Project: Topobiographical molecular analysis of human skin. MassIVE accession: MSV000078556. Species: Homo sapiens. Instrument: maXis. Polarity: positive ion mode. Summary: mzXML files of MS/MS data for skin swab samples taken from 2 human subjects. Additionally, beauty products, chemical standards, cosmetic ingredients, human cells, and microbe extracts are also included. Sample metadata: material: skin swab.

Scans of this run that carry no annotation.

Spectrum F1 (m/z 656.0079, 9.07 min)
117.0907; 6
173.1542; 7
175.0735; 5
261.2092; 5
291.2158; 9
298.7463; 4
327.2509; 5
414.8071; 5
626.9799; 25
627.4748; 16
627.9798; 12
629.4549; 9
629.6915; 4
630.4502; 5
637.5463; 5
651.9927; 17
652.4857; 97
652.9304; 5
652.9847; 100
653.4880; 28
653.9889; 15
654.4931; 10

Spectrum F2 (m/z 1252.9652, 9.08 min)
98.1064; 1
99.0777; 1
115.0721; 1
115.1111; 1
117.0944; 1
118.0946; 1
173.1547; 2
231.1552; 1
231.2005; 2
291.1996; 1
306.2363; 1
347.2723; 1
348.2845; 1
405.3265; 1
631.4447; 1
637.4390; 1
637.9245; 2
638.4507; 1
755.5526; 1
1235.9084; 1
1236.9302; 1
1252.9468; 100

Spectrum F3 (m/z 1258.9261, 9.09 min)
117.0899; 13
173.1506; 14
203.0957; 14
211.0257; 13
232.2002; 13
249.0717; 15
307.1102; 12
365.1281; 19
425.1729; 12
483.2217; 22
636.7314; 14
646.4178; 54
646.9224; 33
974.6629; 15
1001.6362; 15
1113.4567; 14
1122.6973; 13
1243.3123; 19
1253.9469; 39
1254.9476; 100
1255.9727; 62
1256.9647; 37

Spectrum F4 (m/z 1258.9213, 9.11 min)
173.1478; 22
231.2032; 26
249.0630; 20
390.1287; 20
409.3263; 23
637.4103; 21
637.9249; 24
637.9703; 22
645.9139; 22
646.4271; 70
646.9272; 100
647.4266; 22
647.9267; 26
648.4377; 30
719.4973; 22
797.4869; 21
945.5793; 31
1253.9531; 70
1254.9579; 73
1255.6016; 30
1255.9476; 32
1256.2754; 20

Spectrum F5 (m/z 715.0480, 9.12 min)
117.0914; 13
118.0942; 8
157.1219; 20
175.1300; 11
215.1613; 18
233.1759; 14
234.1839; 7
249.0720; 7
442.3294; 7
465.3347; 14
638.4712; 14
640.4408; 28
640.9484; 9
641.4487; 8
658.4191; 7
659.9083; 8
706.5187; 18
708.5032; 11
711.9113; 8
711.9880; 8
712.4993; 10
715.0394; 100

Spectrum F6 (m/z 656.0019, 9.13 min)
117.0915; 6
173.1512; 15
231.1916; 6
232.1943; 4
233.1767; 6
270.2178; 4
415.3165; 4
443.8569; 4
444.3440; 4
626.9740; 33
627.4792; 23
627.9788; 11
628.4871; 6
629.4515; 6
629.9596; 8
651.9887; 19
652.4852; 100
652.9843; 81
653.4847; 36
653.9907; 11
654.4939; 7
656.0032; 10

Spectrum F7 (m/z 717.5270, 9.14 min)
115.0764; 5
117.0901; 5
157.1220; 13
175.1326; 4
176.1377; 4
215.1660; 7
233.1737; 4
290.7252; 5
538.5335; 5
557.5262; 4
637.9748; 12
638.4642; 9
640.4446; 28
640.9411; 20
641.4415; 6
641.9510; 5
706.0287; 6
706.5267; 8
708.1562; 4
714.5389; 47
715.0366; 100
715.5399; 35

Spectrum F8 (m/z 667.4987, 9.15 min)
115.1113; 19
117.0910; 10
173.1521; 14
175.1327; 9
233.1730; 11
289.2382; 6
328.2621; 5
626.9648; 7
640.4492; 25
640.9510; 17
641.4457; 10
655.9972; 16
656.5005; 9
656.9938; 9
658.4836; 6
658.9811; 6
659.4824; 7
663.5042; 5
664.5091; 82
665.0130; 100
665.5131; 55
667.4907; 81

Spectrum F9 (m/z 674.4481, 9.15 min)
115.1081; 7
173.1521; 11
184.0725; 24
202.1048; 11
233.1728; 8
307.0991; 9
593.3473; 8
627.4776; 9
640.4443; 100
640.9464; 89
641.4467; 40
641.9466; 16
642.4536; 16
654.9331; 23
655.2596; 7
655.4361; 12
655.9425; 15
670.4208; 8
670.9644; 11
671.0217; 11
671.4716; 11
672.4980; 10

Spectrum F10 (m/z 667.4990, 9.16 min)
115.1107; 10
117.0906; 8
173.1539; 15
175.1328; 3
214.1503; 2
231.1942; 8
233.1742; 4
269.7225; 4
298.7404; 4
301.2206; 3
327.7616; 3
640.4437; 8
640.9455; 5
655.9952; 9
656.4981; 12
656.9986; 5
658.4806; 3
658.9780; 3
664.5117; 100
665.0125; 86
665.5140; 51
667.4891; 62

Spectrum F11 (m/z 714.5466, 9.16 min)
115.0756; 4
117.0907; 4
157.1228; 10
175.1313; 4
233.1738; 3
266.2894; 5
371.2391; 3
538.5205; 18
556.5330; 9
640.4446; 19
640.9469; 13
641.4497; 6
641.9514; 3
706.0225; 5
706.5197; 4
708.4995; 3
708.9966; 3
710.8975; 4
711.9117; 3
712.5048; 7
712.9134; 4
714.5373; 100

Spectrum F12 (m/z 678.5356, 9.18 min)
115.1127; 5
117.0902; 4
173.1526; 9
231.1937; 4
290.2305; 3
365.1394; 5
640.4424; 14
640.9471; 12
641.4429; 4
641.9494; 3
654.9367; 3
656.9335; 3
657.4124; 3
657.9206; 3
666.4664; 3
670.0212; 3
670.5090; 3
674.9722; 17
675.4771; 13
675.9750; 15
676.4760; 9
678.5270; 100

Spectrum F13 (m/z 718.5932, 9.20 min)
157.1227; 15
206.1375; 5
233.1737; 6
235.1583; 9
254.2836; 8
261.7083; 5
264.1841; 5
266.2831; 23
284.2942; 20
291.2119; 5
322.2190; 5
538.5191; 16
539.5253; 9
556.5291; 100
557.5349; 51
558.5320; 7
640.4429; 5
640.9350; 5
714.5294; 5
715.0353; 7
716.0386; 5
717.0142; 31

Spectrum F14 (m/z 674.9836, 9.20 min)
115.1098; 8
117.0909; 12
159.1378; 4
173.1528; 11
175.1342; 3
231.1938; 5
635.4081; 3
640.4428; 10
640.9473; 9
641.4461; 4
641.9494; 3
656.5045; 3
666.4582; 4
666.9611; 5
667.4644; 3
669.4585; 3
670.0083; 5
670.9669; 12
671.4748; 12
671.9772; 4
673.0025; 2
674.9758; 100

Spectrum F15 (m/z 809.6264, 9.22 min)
115.1103; 16
117.0910; 6
173.1525; 35
175.1298; 6
185.1365; 6
231.1987; 9
233.1759; 12
443.8363; 5
603.4092; 5
640.4490; 6
669.4652; 39
669.9601; 22
670.4651; 5
676.4421; 4
688.9606; 4
719.9604; 5
762.5891; 4
802.1923; 5
807.6557; 5
807.8019; 5
808.0084; 5
809.6149; 100

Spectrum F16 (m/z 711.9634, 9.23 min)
116.0817; 6
233.1752; 5
264.0766; 5
299.0932; 5
321.2434; 5
640.4507; 7
640.9391; 7
669.3011; 5
669.4651; 100
669.9697; 53
670.4695; 54
670.9659; 11
671.4779; 10
686.4406; 10
686.9271; 18
687.4468; 12
687.9323; 7
688.4377; 6
688.9294; 5
709.5252; 15
710.0205; 5
711.9590; 45

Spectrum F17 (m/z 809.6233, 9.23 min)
115.1091; 16
117.0918; 11
159.1358; 8
173.1539; 37
174.1558; 12
233.1725; 10
234.1751; 10
313.2089; 7
445.3038; 11
628.3745; 7
661.4525; 10
667.0018; 7
669.4642; 16
669.9635; 16
670.4623; 12
670.8532; 7
670.9743; 7
686.3646; 7
717.4824; 7
762.6003; 7
807.9297; 8
809.6153; 100

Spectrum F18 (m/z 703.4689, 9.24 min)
115.1114; 9
117.0907; 8
173.1514; 7
264.2746; 12
265.0726; 6
656.9903; 7
658.9749; 7
659.4343; 6
668.3528; 6
669.4669; 100
669.9677; 66
670.4672; 37
670.9686; 20
671.4800; 8
683.9539; 12
684.4525; 7
684.9573; 9
685.4485; 9
699.9387; 7
700.5201; 30
701.0214; 25
701.5192; 24

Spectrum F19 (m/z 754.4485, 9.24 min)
107.0855; 4
131.1068; 7
640.9510; 4
668.4454; 4
669.4651; 100
669.6462; 7
669.9671; 95
670.0644; 4
670.1856; 5
670.4670; 48
670.9664; 14
671.4752; 4
675.9686; 4
677.4601; 6
677.9360; 5
706.4304; 8
713.9507; 4
728.9115; 5
729.9245; 8
751.0664; 5
751.5550; 7
754.4443; 14

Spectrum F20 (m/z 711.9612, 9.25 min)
173.1539; 20
250.0715; 7
307.0995; 8
596.3691; 7
655.9862; 7
656.5589; 7
656.9996; 7
669.4662; 100
669.9701; 58
670.4689; 25
670.9684; 15
671.1271; 7
676.6237; 7
677.4545; 16
685.4563; 11
685.9470; 11
686.4390; 17
687.4353; 12
687.9360; 13
697.5942; 8
709.5115; 30
711.9580; 63

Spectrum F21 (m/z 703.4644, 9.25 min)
242.0598; 5
266.2817; 7
356.7689; 6
504.2885; 6
599.3588; 6
601.2731; 6
629.9013; 5
655.9833; 7
668.4720; 6
669.4682; 100
669.9666; 60
670.4662; 12
670.5658; 11
670.9724; 11
671.9669; 6
684.4721; 7
684.9613; 9
700.0234; 8
700.5247; 15
701.0190; 17
701.7961; 6
703.4603; 20

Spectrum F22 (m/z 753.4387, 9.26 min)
204.0913; 8
217.1781; 6
232.2081; 5
247.1967; 7
344.7646; 6
456.9804; 6
621.4521; 5
654.9602; 6
664.4942; 5
667.5073; 6
669.4667; 100
669.8967; 5
669.9655; 69
670.4661; 25
670.9570; 7
671.4806; 5
687.4390; 6
688.4245; 6
703.4698; 10
703.9520; 8
751.0543; 10
751.9384; 10

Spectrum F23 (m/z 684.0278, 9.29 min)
115.1103; 5
117.0923; 2
118.0946; 2
173.1116; 3
173.1532; 7
174.1542; 3
214.1593; 4
428.3067; 3
655.9966; 10
656.5107; 11
657.0015; 5
657.4868; 3
658.4767; 5
658.9761; 3
680.0279; 7
680.5307; 5
680.7266; 2
681.0062; 100
681.5080; 89
681.8712; 3
682.0057; 35
682.5112; 15

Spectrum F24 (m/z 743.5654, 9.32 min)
115.0742; 22
158.1276; 24
233.1756; 17
284.2983; 19
407.3019; 17
429.2943; 15
564.5314; 27
565.5346; 17
582.5494; 24
583.5408; 17
664.5020; 23
665.0143; 19
666.9874; 19
667.4944; 23
669.4569; 20
669.9667; 56
670.4712; 23
740.6006; 19
740.9323; 18
741.0119; 21
741.5097; 20
743.5581; 100

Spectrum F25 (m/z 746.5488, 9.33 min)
115.0728; 10
157.1203; 17
215.1700; 11
233.1848; 11
454.7561; 10
547.5112; 11
564.5317; 24
565.5441; 13
582.5443; 18
583.5493; 11
663.3365; 12
665.0187; 16
666.9879; 15
667.4911; 31
667.9927; 12
669.4655; 69
669.9664; 13
687.9396; 11
743.5548; 95
744.0613; 100
744.2455; 11
744.5576; 41

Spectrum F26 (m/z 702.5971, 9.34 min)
115.1103; 8
117.0974; 8
173.1517; 5
212.1762; 5
231.1947; 5
254.2804; 8
256.2641; 17
257.2688; 11
266.2831; 30
269.7139; 5
284.2937; 21
285.2968; 6
319.6738; 6
522.5192; 10
523.5292; 11
540.5338; 100
541.5369; 39
669.4658; 34
669.9626; 33
670.4672; 9
670.9614; 10
683.9673; 6

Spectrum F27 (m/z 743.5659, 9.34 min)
115.0758; 9
157.1220; 23
158.1241; 7
233.1746; 7
564.5396; 8
565.5315; 8
582.5420; 10
583.5527; 8
664.5146; 8
665.0133; 6
666.9910; 9
667.9982; 7
669.4631; 21
669.9689; 19
670.4794; 7
670.9633; 7
735.0273; 8
735.5272; 6
740.9201; 7
741.4683; 7
741.5451; 8
743.5566; 100

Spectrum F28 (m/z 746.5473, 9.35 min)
117.0891; 7
157.1207; 8
308.2626; 7
332.2509; 6
371.2435; 9
564.5353; 17
565.5245; 6
582.5480; 9
664.5137; 9
665.0087; 10
666.9894; 19
667.4882; 17
668.4979; 6
669.4656; 46
669.9653; 40
670.4699; 17
735.0405; 9
735.5483; 9
743.5599; 62
744.0574; 100
744.5613; 52
746.5363; 69

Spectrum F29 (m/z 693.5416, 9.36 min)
115.1109; 4
117.0891; 4
173.1534; 9
175.1351; 2
231.1944; 4
233.1752; 3
241.1979; 1
269.7153; 3
272.1989; 1
298.7430; 3
299.2392; 2
327.7587; 3
328.2600; 1
356.7827; 2
655.9987; 2
657.0038; 2
685.0178; 8
685.5183; 5
686.0228; 4
686.5226; 1
687.4984; 2
693.5316; 100

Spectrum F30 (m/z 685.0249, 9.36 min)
115.1125; 12
117.0902; 10
173.1533; 26
231.1927; 16
232.2034; 8
233.1759; 7
269.7169; 11
272.1969; 10
291.2128; 7
347.2775; 11
356.7777; 9
385.7979; 10
655.9941; 10
656.4968; 18
656.9990; 13
658.9715; 7
681.0031; 42
681.5051; 100
682.0056; 73
682.5090; 16
683.0071; 8
685.0208; 48

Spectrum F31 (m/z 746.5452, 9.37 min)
117.0906; 10
157.1243; 16
175.1310; 8
215.1635; 9
233.1771; 8
284.2934; 7
548.5352; 9
564.5318; 10
566.5493; 13
584.5592; 18
664.5004; 8
666.9872; 17
667.4885; 21
667.9888; 15
669.4661; 100
669.9654; 54
670.4654; 18
677.4495; 11
743.5551; 80
744.0605; 94
744.5624; 64
746.5357; 95

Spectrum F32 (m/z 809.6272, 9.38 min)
115.1111; 57
117.0905; 66
118.0938; 18
159.1409; 20
173.1530; 83
174.1552; 28
231.1965; 41
233.1774; 28
269.7257; 22
289.2362; 37
327.7739; 20
349.2570; 18
445.3149; 18
469.3411; 18
669.4596; 100
669.9681; 41
670.4766; 35
671.0134; 19
686.4242; 22
698.4791; 33
698.9728; 24
807.0601; 21

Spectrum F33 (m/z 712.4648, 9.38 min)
116.0829; 13
159.1384; 13
173.1544; 19
233.1724; 15
651.9379; 10
652.4409; 11
655.9863; 11
669.4663; 100
669.9666; 82
670.4651; 56
670.9564; 19
677.9477; 11
685.0214; 11
686.9257; 11
687.4360; 11
688.4450; 11
708.5440; 13
709.0552; 11
709.5496; 20
710.0214; 51
710.5221; 39
712.4584; 57

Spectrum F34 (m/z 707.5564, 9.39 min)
115.1103; 15
117.0917; 12
159.1402; 13
173.1551; 14
231.1216; 13
233.1737; 14
669.4639; 92
669.9682; 83
670.4667; 66
670.9709; 19
671.4713; 12
684.4543; 23
684.9595; 10
686.9347; 12
687.4330; 12
703.4464; 13
703.9951; 100
704.4989; 75
705.0059; 40
705.5020; 19
705.5701; 15
706.0079; 13

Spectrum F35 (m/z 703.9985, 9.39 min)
115.1127; 7
173.1520; 9
231.1928; 9
284.2917; 8
291.2185; 6
522.3914; 5
522.5211; 8
540.5389; 8
541.5370; 5
656.4918; 6
669.4648; 100
669.9686; 47
670.4733; 30
670.9724; 17
684.4391; 6
695.9880; 5
696.4796; 7
699.9933; 13
700.4982; 13
701.0054; 5
701.5183; 7
703.9980; 72

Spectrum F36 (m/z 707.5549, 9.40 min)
115.1099; 3
117.0898; 5
173.1542; 7
231.1951; 5
233.1702; 2
307.2628; 2
308.2886; 2
365.1367; 2
669.4658; 10
669.9720; 6
670.4658; 4
699.0398; 3
699.5365; 3
700.0433; 3
703.9952; 15
704.4976; 24
704.6023; 4
704.9975; 22
705.5035; 8
705.6028; 2
706.0038; 7
707.5470; 100

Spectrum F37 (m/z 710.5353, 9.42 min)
115.1114; 5
117.0912; 5
173.1539; 6
231.1956; 3
669.4667; 2
669.9686; 2
685.5293; 3
699.0313; 3
699.5456; 2
706.4766; 7
706.9772; 13
707.4765; 15
707.5479; 100
707.9741; 7
708.0492; 88
708.4708; 4
708.5512; 44
710.5259; 23

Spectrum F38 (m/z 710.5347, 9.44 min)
115.1113; 8
117.0918; 4
173.1539; 8
175.1334; 3
231.1955; 3
233.1727; 2
669.9709; 2
685.0110; 3
699.0361; 3
706.4709; 5
706.9762; 13
707.4769; 13
707.5483; 90
707.9786; 7
708.0499; 100
708.4783; 4
708.5518; 50
708.9755; 2
710.5278; 44

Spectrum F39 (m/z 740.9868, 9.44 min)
173.1509; 7
174.1634; 10
232.1126; 7
669.4616; 13
669.9705; 8
681.9781; 6
685.5588; 6
698.4868; 85
698.9891; 100
699.4889; 22
699.9941; 21
700.4965; 7
706.4753; 11
713.9879; 7
714.4602; 8
715.4488; 14
715.9534; 10
716.4502; 12
716.9603; 7
738.5485; 23
739.0542; 12
740.9763; 77

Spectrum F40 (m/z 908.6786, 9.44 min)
153.0851; 7
185.2127; 7
254.2851; 17
265.2609; 7
266.2844; 12
267.2903; 11
284.2929; 52
285.2960; 11
294.2756; 7
550.5534; 10
566.5569; 17
567.5640; 10
584.5626; 100
585.5641; 41
586.5570; 10
698.4908; 29
698.9871; 24
699.5021; 15
708.5385; 7
740.9683; 8
886.0409; 7
908.6718; 16

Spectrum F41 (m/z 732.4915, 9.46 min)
131.9518; 6
264.0669; 6
548.5411; 7
566.5439; 6
648.9185; 6
685.5209; 6
698.4841; 92
698.9119; 8
698.9863; 100
699.4910; 48
699.9886; 22
700.4874; 15
711.9866; 7
712.9805; 16
713.4777; 10
713.9720; 8
723.0156; 6
729.5407; 15
730.0417; 23
730.4495; 7
730.5430; 8
732.4930; 27

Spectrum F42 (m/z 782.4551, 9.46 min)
101.0563; 3
115.1103; 3
233.1783; 3
243.1340; 4
247.1870; 5
316.2387; 4
338.2427; 4
465.3437; 4
611.4293; 3
669.4612; 3
698.4850; 100
698.9887; 84
699.4922; 63
699.5784; 4
699.9896; 16
700.4932; 6
703.9827; 4
706.4809; 4
709.9798; 4
715.4477; 5
716.2369; 3
757.9501; 3

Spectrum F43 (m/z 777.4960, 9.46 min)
115.0740; 3
188.0834; 3
272.2024; 3
290.2339; 3
669.9679; 3
694.0249; 6
696.0092; 17
696.5095; 18
697.0061; 6
697.5107; 5
698.4869; 100
698.9885; 66
699.4901; 19
699.7707; 4
699.9912; 14
700.4796; 3
706.4828; 5
773.5710; 7
774.9709; 5
775.0591; 9
775.5542; 3
775.9597; 5

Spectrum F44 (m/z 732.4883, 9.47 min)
94.0722; 6
101.1203; 6
173.1506; 6
552.5288; 10
685.0236; 6
687.4911; 6
688.0018; 5
688.5070; 6
698.4861; 100
698.8434; 6
698.9876; 83
699.4843; 34
699.9854; 12
700.9842; 5
711.9705; 5
712.9817; 5
713.2070; 6
713.4694; 8
727.7007; 6
728.9831; 8
729.5327; 14
732.4839; 37

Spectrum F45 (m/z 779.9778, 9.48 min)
174.1564; 4
414.2157; 5
620.4295; 4
682.0845; 4
696.0004; 15
696.5041; 25
697.0125; 7
697.5145; 5
697.9554; 4
698.4866; 100
698.9885; 53
699.1081; 5
699.4935; 45
699.9055; 4
699.9988; 13
706.5010; 4
715.9601; 5
733.9785; 5
757.9407; 8
776.5376; 5
777.5450; 8
778.0116; 6

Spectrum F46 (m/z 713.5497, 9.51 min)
115.1117; 6
173.1537; 6
231.1958; 4
232.2024; 4
269.7224; 3
289.2413; 3
347.2673; 4
685.0187; 23
685.5206; 7
686.0253; 6
686.5204; 3
687.4836; 4
688.0020; 7
709.5602; 7
710.0266; 95
710.5279; 100
710.9436; 3
711.0282; 74
711.5286; 32
711.9752; 3
712.0306; 9
713.5418; 8

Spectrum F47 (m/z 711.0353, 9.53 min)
115.1115; 5
117.0912; 4
173.1546; 5
231.1947; 3
685.0218; 3
685.5269; 4
686.0223; 2
699.0372; 2
699.5339; 3
706.9729; 7
707.4724; 9
707.5488; 53
707.9772; 5
708.0505; 100
708.4879; 2
708.5505; 51
709.0536; 18
711.0291; 26

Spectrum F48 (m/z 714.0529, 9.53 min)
115.1112; 5
173.1529; 8
231.1936; 4
233.1739; 5
272.2161; 3
299.2235; 3
327.7629; 7
359.7610; 3
685.0170; 9
685.5194; 15
686.0228; 4
687.5062; 7
687.9978; 5
709.9211; 4
710.0251; 57
710.5277; 100
711.0270; 87
711.5275; 28
711.9087; 3
712.0309; 17
712.5351; 8
714.0553; 8

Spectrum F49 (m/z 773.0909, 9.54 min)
99.0797; 12
157.1211; 20
173.0928; 10
282.3020; 11
537.2727; 10
592.5511; 12
610.5833; 12
691.0184; 10
693.5265; 46
694.0420; 19
696.0054; 43
696.5104; 25
697.0331; 11
697.5247; 10
698.4863; 49
698.9872; 31
699.4890; 26
769.9408; 15
770.0274; 14
770.9464; 10
771.5355; 11
773.0811; 100

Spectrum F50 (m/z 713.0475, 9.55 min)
115.1108; 2
173.1518; 4
231.1957; 5
356.7833; 2
417.8044; 2
685.0215; 8
685.5157; 7
686.0154; 3
687.5044; 3
708.5400; 2
709.0549; 9
709.5524; 5
709.9503; 2
710.0257; 100
710.5270; 100
710.9471; 2
711.0271; 48
711.3741; 2
711.5256; 23
713.0374; 6

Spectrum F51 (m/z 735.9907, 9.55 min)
222.1368; 9
270.7216; 8
595.2969; 9
688.0113; 8
698.4896; 60
698.9861; 100
699.4905; 48
699.9885; 17
706.4692; 13
706.9766; 13
712.9736; 16
713.4749; 28
713.9697; 21
714.9787; 9
715.4536; 23
716.4551; 12
716.9667; 14
717.4692; 11
732.4713; 10
732.9736; 10
733.4745; 14
733.9861; 13

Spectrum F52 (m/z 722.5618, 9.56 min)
115.1110; 6
117.0922; 8
173.1548; 11
174.1575; 4
175.1292; 6
231.1931; 3
233.1748; 3
357.2900; 4
398.9817; 3
481.9751; 4
685.0169; 10
685.5177; 6
686.0253; 4
687.9946; 4
698.4767; 5
698.9949; 3
714.0386; 5
715.0483; 4
718.5227; 4
719.0140; 5
719.5215; 5
722.5527; 100

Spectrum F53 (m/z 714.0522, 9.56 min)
115.1099; 13
117.0942; 8
173.1534; 19
175.1309; 5
269.7172; 5
289.2374; 4
291.2169; 6
298.7407; 8
327.7658; 5
357.2825; 4
414.8239; 6
685.0184; 19
685.5153; 11
686.0235; 7
687.9994; 7
710.0236; 39
710.5271; 100
711.0264; 96
711.5256; 33
712.0236; 14
712.5330; 6
714.0429; 14

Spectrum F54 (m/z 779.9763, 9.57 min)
173.1516; 3
694.0308; 3
696.0110; 26
696.5055; 18
697.0024; 13
697.5031; 7
698.4844; 100
698.9867; 62
699.4895; 33
699.9889; 11
700.4932; 3
700.9858; 3
701.4833; 3
706.4681; 4
706.9682; 4
775.5808; 3
776.0694; 3
776.5566; 4
777.5266; 9
777.6783; 3
778.0344; 9
778.4293; 3

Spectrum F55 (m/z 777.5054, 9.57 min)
157.1244; 4
173.1555; 4
694.0273; 7
694.5372; 4
695.0450; 6
696.0043; 34
696.5095; 14
697.0089; 10
697.5201; 4
698.4837; 100
698.9881; 87
699.4904; 27
699.9941; 16
706.4902; 4
709.9722; 6
715.4272; 4
773.5814; 6
774.0909; 6
774.9654; 7
775.0522; 25
775.5555; 25
775.9737; 4

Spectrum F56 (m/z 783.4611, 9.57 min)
117.0873; 2
117.1196; 3
621.9361; 3
697.0146; 3
698.3275; 3
698.4860; 100
698.9866; 98
699.2346; 3
699.4879; 48
699.9914; 22
700.4875; 4
700.5727; 3
701.0009; 5
703.9845; 3
704.4990; 3
706.4644; 7
706.9730; 7
733.4747; 3
757.9507; 3
769.5991; 3
781.9588; 3
783.4616; 9

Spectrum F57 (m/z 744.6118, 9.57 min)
207.1024; 9
252.2688; 9
257.0471; 11
264.2673; 41
265.2718; 12
546.5237; 20
564.5288; 11
649.9612; 8
683.4498; 8
697.4698; 22
697.9960; 15
698.4883; 100
698.7479; 8
698.9860; 99
699.4849; 57
699.9897; 39
726.5894; 26
740.9742; 36
741.4746; 48
741.9822; 29
742.4664; 30
743.0309; 12

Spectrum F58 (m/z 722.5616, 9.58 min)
115.0751; 1
115.1120; 6
117.0908; 4
173.1528; 15
175.1332; 5
231.1967; 4
233.1776; 4
269.7193; 2
291.2210; 1
356.7741; 2
359.2548; 1
427.2994; 1
429.2772; 2
445.3116; 2
685.0145; 2
685.5175; 1
686.0127; 2
698.4816; 2
714.0369; 4
714.5466; 2
715.0489; 3
722.5526; 100

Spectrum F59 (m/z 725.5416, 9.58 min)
115.1106; 6
117.0907; 8
173.1533; 11
231.1955; 6
233.1733; 5
269.7202; 2
429.2794; 2
698.4847; 4
698.9842; 3
714.0355; 6
714.5432; 5
715.0439; 3
722.5511; 89
723.0536; 100
723.5554; 44
725.5307; 51

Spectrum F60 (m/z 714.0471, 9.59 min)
115.1123; 20
117.0917; 12
173.1522; 37
231.1940; 10
233.1749; 16
269.7160; 12
272.1936; 8
289.2396; 14
298.7340; 15
299.2457; 7
301.2164; 8
685.0160; 16
685.5195; 13
686.0231; 9
687.5018; 7
687.9993; 8
710.0220; 54
710.5263; 100
711.0273; 90
711.5278; 49
712.0258; 11
714.0387; 71
